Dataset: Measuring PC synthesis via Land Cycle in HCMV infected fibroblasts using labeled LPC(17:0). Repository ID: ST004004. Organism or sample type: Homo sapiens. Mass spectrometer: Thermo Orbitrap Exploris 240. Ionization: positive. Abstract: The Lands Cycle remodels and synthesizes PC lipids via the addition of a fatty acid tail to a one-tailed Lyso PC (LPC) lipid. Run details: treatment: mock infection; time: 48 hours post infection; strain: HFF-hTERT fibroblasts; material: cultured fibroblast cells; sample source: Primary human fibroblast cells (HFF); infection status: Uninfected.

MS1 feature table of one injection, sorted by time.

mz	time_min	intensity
632.4648	6.08	2.2e5
720.5175	6.08	2.1e5
836.5435	6.08	2.0e5
429.3727	6.08	1.8e5
975.7453	6.08	1.8e5
488.3765	6.08	1.3e5
708.4901	6.08	1.2e5
890.5026	6.08	9.2e4
911.4808	6.08	7.0e4
286.3013	6.08	5.9e4
268.2635	6.08	5.8e4
321.3152	6.09	5.1e5
675.6763	6.09	3.8e5
303.3046	6.09	2.4e5
778.5236	6.09	2.0e5
743.4834	6.09	1.6e5
397.4153	6.09	1.5e5
323.2257	6.09	1.1e5
738.5280	6.09	9.8e4
750.5992	6.09	6.7e4
536.4001	6.09	6.2e4
616.4630	6.10	1.3e5
841.4991	6.10	1.0e5
695.5099	6.10	7.6e4
658.4805	6.10	6.5e4
1200.7019	6.10	6.2e4
624.4199	6.10	6.0e4
680.5226	6.10	5.5e4
721.4996	6.10	5.2e4
911.7505	6.11	6.0e5
798.5628	6.11	3.4e5
734.5335	6.11	3.2e5
1178.7196	6.11	2.2e5
788.5437	6.11	1.1e5
756.5159	6.11	1.1e5
741.5513	6.11	1.1e5
837.5470	6.11	1.1e5
527.1876	6.11	8.8e4
296.2948	6.11	8.7e4
765.4650	6.11	6.9e4
524.3029	6.11	5.4e4
790.5955	6.12	4.2e5
803.5990	6.12	3.2e5
425.3392	6.12	1.7e5
526.4830	6.12	1.2e5
405.2999	6.12	1.1e5
613.1824	6.12	1.1e5
552.4986	6.12	9.7e4
793.4987	6.12	7.6e4
779.5269	6.12	7.4e4
521.4556	6.12	6.9e4
613.5878	6.12	6.5e4
367.3359	6.12	6.3e4
383.3310	6.12	6.1e4
411.3474	6.12	5.2e4
719.5697	6.13	6.3e5
579.4023	6.13	2.8e5
585.4838	6.13	1.8e5
485.3996	6.13	1.5e5
385.3468	6.13	1.3e5
850.5439	6.13	1.2e5
886.5572	6.13	1.2e5
507.4237	6.13	9.1e4
844.6059	6.13	8.9e4
1103.8666	6.13	6.3e4
543.3596	6.13	6.0e4
614.5006	6.13	5.8e4
616.5419	6.13	5.7e4
698.6295	6.13	5.7e4
738.4681	6.13	5.5e4
931.7188	6.14	4.4e5
969.7921	6.14	3.9e5
425.3626	6.14	3.5e5
700.4915	6.14	3.2e5
688.4912	6.14	3.2e5
541.4460	6.14	2.0e5
381.1674	6.14	2.0e5
817.5475	6.14	1.2e5
631.4154	6.14	1.1e5
855.5002	6.14	1.1e5
640.5511	6.14	1.0e5
733.5149	6.14	9.5e4
649.5279	6.14	9.1e4
1044.6445	6.14	9.0e4
953.7054	6.14	8.4e4
469.2195	6.14	8.2e4
901.6409	6.14	8.1e4
421.3217	6.14	6.7e4
823.5670	6.14	6.5e4
789.5477	6.14	5.7e4
877.4827	6.14	5.2e4
674.5049	6.15	1.6e5
1243.7530	6.15	1.1e5
1189.7190	6.15	9.6e4
634.4444	6.15	7.8e4
766.4609	6.15	7.4e4
522.3918	6.15	6.3e4
812.5434	6.16	3.3e5
661.5281	6.16	3.1e5
698.4735	6.16	2.9e5
791.4819	6.16	2.6e5
691.5383	6.16	2.1e5
1167.7357	6.16	1.4e5
796.5474	6.16	1.3e5
786.5640	6.16	1.2e5
1022.6620	6.16	1.1e5
1265.7340	6.16	1.0e5
839.4806	6.16	9.0e4
848.6370	6.16	7.6e4
833.5099	6.16	6.2e4
891.5136	6.16	5.4e4
405.2101	6.16	5.1e4
574.4915	6.16	5.1e4
769.4994	6.17	6.1e5
764.5450	6.17	5.4e5
508.4723	6.17	4.4e5
747.5153	6.17	4.1e5
627.6034	6.17	2.0e5
548.4636	6.17	1.6e5
311.2581	6.17	1.4e5
426.3661	6.17	9.3e4
851.5485	6.17	9.0e4
838.5498	6.17	8.6e4
859.4688	6.17	8.3e4
874.5443	6.17	7.2e4
660.4888	6.17	7.0e4
785.4645	6.17	5.5e4
706.5381	6.17	5.1e4
371.1013	6.18	2.5e5
1027.8345	6.18	1.5e5
514.4207	6.18	1.4e5
592.4911	6.18	9.2e4
590.4331	6.18	8.6e4
779.5956	6.18	8.1e4
834.5932	6.18	7.8e4
887.5624	6.18	7.1e4
834.5218	6.18	7.1e4
843.4999	6.18	7.1e4
856.5042	6.18	6.1e4
522.9341	6.19	5.9e4
887.6931	6.20	5.7e5
566.4545	6.20	1.8e5
768.4790	6.20	1.3e5
729.5067	6.20	1.2e5
620.4649	6.20	8.0e4
1010.6619	6.20	7.9e4
708.5181	6.20	6.7e4
790.4607	6.20	6.7e4
355.0699	6.21	1.6e5
934.6397	6.21	1.4e5
746.4976	6.21	1.1e5
514.9224	6.21	9.1e4
738.5069	6.21	7.4e4
1244.7845	6.22	3.1e5
763.5239	6.22	1.4e5
708.5607	6.22	8.1e4
1275.7392	6.22	7.9e4
1293.7478	6.22	7.1e4
783.5293	6.22	5.7e4
664.4913	6.23	7.4e5
506.4202	6.23	2.5e5
679.5985	6.23	1.6e5
792.4809	6.23	1.2e5
724.5475	6.23	1.2e5
543.4418	6.23	1.0e5
363.1567	6.23	5.4e4
850.2517	6.24	1.5e5
567.4580	6.24	7.9e4
862.5582	6.24	7.5e4
807.5288	6.24	6.3e4
383.3311	6.24	5.6e4
532.4354	6.24	5.3e4
462.1464	6.24	5.2e4
704.5133	6.26	7.7e5
822.5354	6.26	2.1e5
721.5855	6.26	2.0e5
660.4600	6.26	1.8e5
385.2739	6.26	1.6e5
763.5678	6.26	1.4e5
933.4851	6.26	1.1e5
226.2528	6.26	1.0e5
829.6143	6.26	8.2e4
859.4825	6.26	8.1e4
593.4737	6.26	7.9e4
723.6519	6.26	5.7e4
856.5026	6.26	5.4e4
551.9548	6.26	5.2e4
717.5542	6.27	5.3e5
724.4892	6.27	4.3e5
831.4995	6.27	3.9e5
865.4970	6.27	3.5e5
853.4817	6.27	1.2e5
739.5358	6.27	1.0e5
687.5435	6.27	8.8e4
927.4649	6.27	5.6e4
1040.6729	6.29	6.5e5
790.5602	6.29	6.4e5
722.5331	6.29	5.5e5
795.5153	6.29	5.1e5
441.2976	6.29	4.7e5
721.6452	6.29	4.6e5
1062.6548	6.29	4.1e5
843.6671	6.29	3.9e5
821.5331	6.29	3.9e5
826.5439	6.29	3.3e5
341.2686	6.29	3.2e5
809.5172	6.29	2.0e5
592.4700	6.29	2.0e5
705.5166	6.29	2.0e5
680.5226	6.29	1.8e5
522.4879	6.29	1.3e5
544.4572	6.29	1.2e5
588.5106	6.29	1.0e5
722.5899	6.29	1.0e5
550.3527	6.29	9.8e4
842.4955	6.29	9.2e4
554.9317	6.29	7.9e4
888.5622	6.29	7.5e4
874.6543	6.29	7.1e4
680.6017	6.29	6.9e4
580.9756	6.29	6.0e4
531.2716	6.29	5.7e4
841.4971	6.29	5.4e4
850.5945	6.29	5.2e4
420.3190	6.30	4.3e5
817.4984	6.30	2.2e5
566.4180	6.30	1.6e5
337.2737	6.30	1.4e5
761.5885	6.30	1.2e5
922.6532	6.30	8.7e4
663.5434	6.30	7.3e4
588.3996	6.30	7.1e4
597.4877	6.30	7.0e4
800.5799	6.31	6.2e5
1181.7510	6.31	5.5e5
1203.7329	6.31	3.0e5
773.5305	6.31	2.4e5
803.5226	6.31	2.3e5
814.5613	6.31	2.1e5
813.5396	6.31	1.8e5
573.4898	6.31	1.2e5
636.4954	6.31	9.3e4
409.1620	6.31	7.1e4
787.5677	6.31	6.2e4
399.3660	6.31	6.1e4
693.5539	6.31	6.0e4
648.4963	6.31	5.5e4
642.6227	6.31	5.4e4
504.4163	6.31	5.2e4
507.3655	6.32	3.2e5
819.5160	6.32	1.5e5
712.4888	6.32	1.3e5
747.5376	6.32	1.2e5
425.3391	6.32	7.9e4
562.4806	6.32	6.7e4
745.4986	6.32	6.5e4
765.5124	6.33	2.0e5
873.4816	6.33	1.5e5
908.2585	6.33	5.5e4
879.4971	6.34	5.7e5
840.5707	6.34	3.4e5
705.5539	6.34	1.8e5
936.6535	6.34	1.6e5
783.5144	6.34	1.3e5
759.4959	6.34	1.2e5
778.5592	6.34	1.1e5
776.5224	6.34	1.1e5
755.5227	6.34	1.1e5
867.5095	6.34	9.3e4
524.4050	6.34	8.8e4
788.5118	6.34	8.6e4
399.3472	6.34	8.1e4
788.6145	6.34	6.3e4
764.5215	6.34	5.6e4
608.4652	6.35	5.3e5
760.5847	6.35	2.2e5
845.5250	6.35	1.9e5
947.4846	6.35	1.5e5
1252.7574	6.35	1.1e5
804.5260	6.35	7.9e4
927.4979	6.35	7.1e4
558.4215	6.35	5.9e4
799.6402	6.36	4.3e5
900.5598	6.36	3.9e5
781.5417	6.36	1.6e5
906.5186	6.36	1.5e5
864.5744	6.36	1.5e5
1229.7717	6.36	9.9e4
869.5224	6.36	9.8e4
701.5395	6.36	8.5e4
713.4945	6.36	7.9e4
484.3843	6.36	7.5e4
720.5526	6.36	7.3e4
782.5000	6.36	6.4e4
881.5147	6.37	6.0e5
399.1779	6.37	5.4e5
599.5036	6.37	3.8e5
714.5072	6.37	2.7e5
903.4973	6.37	1.5e5
830.6259	6.37	1.3e5
718.5018	6.37	1.2e5
1193.7413	6.37	1.0e5
789.5406	6.37	9.6e4
440.3583	6.37	8.5e4
706.5588	6.37	8.4e4
941.4677	6.37	7.3e4
500.4672	6.37	5.9e4
268.2998	6.37	5.4e4
824.5489	6.37	5.3e4
587.5074	6.38	3.9e5
503.4138	6.38	3.6e5
1090.6671	6.38	2.9e5
735.5286	6.38	2.9e5
1072.6573	6.38	2.3e5
1041.7055	6.38	2.2e5
1006.6669	6.38	1.6e5
1114.6461	6.38	1.3e5
1089.6717	6.38	1.0e5
819.6228	6.38	9.5e4
719.5061	6.38	9.0e4
1104.6187	6.38	8.1e4
448.2693	6.38	7.3e4
1198.7483	6.38	7.2e4
694.5216	6.38	6.6e4
610.4098	6.38	6.3e4
1199.0821	6.38	6.3e4
396.3320	6.38	5.8e4
1068.6858	6.39	1.0e5
771.5146	6.40	5.8e5
749.5301	6.40	2.8e5
492.4266	6.40	1.1e5
1125.7983	6.40	1.0e5
493.3859	6.40	5.7e4
766.5597	6.41	4.3e5
816.5750	6.41	3.1e5
768.4765	6.41	2.9e5
313.2737	6.41	2.5e5
395.3496	6.41	2.1e5
1003.7768	6.41	1.8e5
740.4844	6.41	1.7e5
793.4972	6.41	1.7e5
373.3676	6.41	1.1e5
502.3934	6.41	7.7e4
277.1797	6.41	7.7e4
847.5338	6.41	6.9e4
931.5301	6.42	3.9e5
878.6182	6.42	2.7e5
738.5641	6.42	1.8e5
900.6018	6.42	1.7e5
636.4596	6.42	1.6e5
762.4623	6.42	1.3e5
686.4747	6.42	1.1e5
708.4881	6.42	1.0e5
746.5671	6.42	9.5e4
910.5473	6.42	9.2e4
735.5728	6.42	8.1e4
823.5389	6.42	7.2e4
503.3559	6.42	6.7e4
424.2178	6.42	6.6e4
462.1464	6.42	5.2e4
926.5750	6.43	7.1e5
953.5131	6.43	1.2e5
674.4756	6.43	8.5e4
752.5224	6.44	7.1e5
755.6147	6.44	4.0e5
756.4792	6.44	2.1e5
433.3312	6.44	2.0e5
534.4515	6.44	1.6e5
791.5291	6.44	1.5e5
835.6180	6.44	1.2e5
649.5190	6.44	1.2e5
662.5118	6.44	9.5e4
531.4619	6.44	9.2e4
907.2605	6.44	8.0e4
425.3392	6.44	7.8e4
490.2284	6.44	7.8e4
455.3133	6.44	7.5e4
572.5249	6.44	6.6e4
221.1172	6.44	6.2e4
929.5127	6.45	7.6e5
549.4876	6.45	5.8e5
765.5394	6.45	5.1e5
806.5550	6.45	2.9e5
735.5001	6.45	2.4e5
708.5542	6.45	2.2e5
923.4982	6.45	1.6e5
815.5024	6.45	1.3e5
845.5312	6.45	1.1e5
822.5638	6.45	1.0e5
687.4786	6.45	7.1e4
744.5172	6.47	2.6e5
986.6690	6.47	1.8e5
736.5488	6.47	1.6e5
439.3782	6.47	7.4e4
548.3577	6.47	6.4e4
761.5438	6.48	5.4e5
770.4946	6.48	4.9e5
748.5131	6.48	4.7e5
849.6323	6.48	4.0e5
766.4997	6.48	3.5e5
